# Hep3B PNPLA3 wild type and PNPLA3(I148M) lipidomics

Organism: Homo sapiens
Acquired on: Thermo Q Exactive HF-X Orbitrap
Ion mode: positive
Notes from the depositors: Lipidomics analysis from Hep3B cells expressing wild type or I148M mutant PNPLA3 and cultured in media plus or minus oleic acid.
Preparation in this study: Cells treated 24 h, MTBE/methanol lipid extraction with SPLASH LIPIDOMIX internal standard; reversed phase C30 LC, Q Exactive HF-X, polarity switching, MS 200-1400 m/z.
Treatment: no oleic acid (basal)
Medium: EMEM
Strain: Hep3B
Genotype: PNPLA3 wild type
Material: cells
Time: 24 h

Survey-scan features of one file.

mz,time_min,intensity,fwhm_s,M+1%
729.6610,10.41,4.0e6,12,43
862.6252,10.41,3.0e6,9,63
667.6609,10.41,1.4e6,12,-
540.4467,10.41,1.2e6,22,-
603.5305,10.41,1.2e6,17,-
884.6072,10.41,1.0e6,18,-
384.3259,10.41,9.2e5,11,-
743.6761,10.41,8.1e5,11,-
722.5695,10.41,6.5e5,14,-
338.3412,10.41,6.4e5,4,-
468.3891,10.41,5.9e5,23,-
520.5088,10.41,5.9e5,7,-
265.2524,10.41,5.3e5,8,-
797.5300,10.42,4.2e6,11,53
628.5375,10.42,2.2e6,10,44
573.4874,10.42,1.1e6,6,37
691.5734,10.42,9.7e5,10,-
688.5207,10.42,9.3e5,24,-
589.5191,10.42,7.9e5,13,-
683.6554,10.42,6.2e5,16,-
791.5397,10.43,1.3e6,9,-
651.5343,10.43,8.7e5,17,-
1556.0959,10.43,7.2e5,15,122
909.5437,10.43,7.1e5,7,-
854.5673,10.43,6.8e5,8,-
386.3412,10.43,6.5e5,14,-
813.4978,10.43,5.9e5,10,-
755.5572,10.45,5.1e6,9,-
816.5492,10.45,2.1e6,11,43
683.6086,10.45,2.1e6,14,46
665.5995,10.45,1.3e6,11,-
723.6027,10.45,1.1e6,16,-
679.5090,10.45,9.4e5,17,-
750.5644,10.47,6.1e6,11,46
777.5552,10.47,1.8e6,13,-
800.5910,10.47,7.3e5,9,-
313.3208,10.47,5.9e5,15,-
745.6551,10.48,1.4e6,13,-
868.6059,10.48,6.6e5,8,-
778.5353,10.49,6.9e6,20,50
790.5363,10.49,2.4e6,11,-
341.2954,10.49,1.3e6,16,-
794.5042,10.49,8.7e5,7,-
1531.0931,10.49,7.6e5,9,90
835.5887,10.49,7.4e5,8,-
734.5661,10.49,6.3e5,12,-
808.5101,10.51,2.0e6,11,-
1478.1146,10.51,1.3e6,9,83
690.5421,10.51,1.0e6,12,-
774.5030,10.51,7.2e5,3,-
438.3785,10.51,6.0e5,18,-
729.5237,10.51,5.7e5,8,-
748.5112,10.52,6.0e6,12,40
873.5490,10.52,3.7e6,5,39
611.5029,10.52,1.6e6,7,47
740.5578,10.52,9.0e5,10,61
1516.0575,10.52,7.1e5,8,-
916.5901,10.54,2.6e6,8,42
742.5299,10.54,2.0e6,17,38
639.5330,10.54,1.9e6,9,48
537.4861,10.54,5.3e5,8,-
1455.0894,10.55,1.6e6,5,86
1483.1206,10.55,1.2e6,6,131
1490.0951,10.55,1.2e6,7,-
728.5667,10.55,1.1e6,7,-
1500.1010,10.55,8.6e5,6,87
832.5113,10.55,8.4e5,8,-
1428.1237,10.57,1.3e6,6,123
1077.8409,10.57,8.9e5,5,-
1480.1245,10.57,6.7e5,6,-
1448.1283,10.58,1.6e6,7,44
703.7108,10.58,1.5e6,11,-
1467.1038,10.58,1.2e6,4,106
1433.1055,10.60,1.6e6,6,69
1459.1198,10.60,1.6e6,9,97
703.7301,10.60,1.6e6,7,-
346.3331,10.60,8.8e5,4,-
571.4611,10.60,8.0e5,14,-
1406.1420,10.61,7.2e6,8,90
698.1517,10.61,5.3e6,9,-
709.0605,10.61,5.2e6,9,-
1445.1269,10.61,4.1e6,6,91
699.1431,10.61,2.4e6,8,-
710.0759,10.61,2.3e6,8,-
722.5473,10.61,1.2e6,4,106
703.9043,10.61,1.1e6,6,-
730.6627,10.61,1.0e6,7,-
727.5613,10.63,4.1e6,11,-
569.5418,10.63,4.0e6,6,-
685.5662,10.63,3.5e6,8,38
702.6526,10.63,3.4e6,12,-
703.9239,10.63,2.0e6,11,-
536.5038,10.64,6.8e6,4,36
667.6134,10.64,4.9e6,12,-
376.3953,10.64,3.5e6,3,-
563.5040,10.64,3.2e6,8,55
1548.1218,10.64,1.9e6,5,-
836.5438,10.64,1.3e6,19,67
688.4916,10.64,1.1e6,6,-
558.4855,10.64,1.1e6,5,-
